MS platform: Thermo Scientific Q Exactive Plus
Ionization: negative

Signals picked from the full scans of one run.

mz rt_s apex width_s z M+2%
337.087 409 3.0e5 4 1 -
623.162 409 2.3e5 3 1 7
380.081 409 1.2e5 4 - -
314.209 411 2.2e5 4 1 -
385.057 411 1.4e5 4 1 -
311.078 411 1.1e5 3 1 -
297.098 411 1.2e5 4 1 -
313.072 412 3.3e5 4 1 -
420.058 412 1.9e5 3 1 -
403.068 412 1.2e5 3 1 -
515.271 413 9.4e5 3 1 6
166.059 413 8.1e5 2 - -
227.129 413 6.0e5 6 1 -
280.119 414 1.6e5 3 1 -
449.073 414 1.0e5 3 1 -
384.142 414 9.5e4 7 1 -
327.088 414 9.3e4 4 - -
500.277 414 1.7e5 3 1 -
203.129 416 1.7e5 3 1 -
112.986 416 8.2e5 46 - -
167.035 416 5.9e5 4 1 -
685.312 417 1.7e5 3 1 11
544.245 417 1.4e5 3 1 -
247.119 417 1.1e5 3 - -
529.250 417 1.1e5 7 - -
651.345 417 1.0e5 8 1 -
470.088 417 2.4e5 3 1 -
183.103 417 2.0e5 3 1 -
358.199 417 1.6e5 3 1 -
201.113 417 1.4e5 3 - -
261.135 418 1.4e5 3 1 -
456.217 418 5.9e5 2 1 -
509.130 418 1.6e5 3 1 -
89.024 419 7.3e5 3 - -
195.066 419 2.1e5 3 1 -
330.062 419 1.3e5 3 1 -
591.324 420 3.0e5 3 1 7
481.244 420 2.5e5 3 1 -
608.314 420 2.0e5 3 1 -
237.041 420 1.3e5 3 1 -
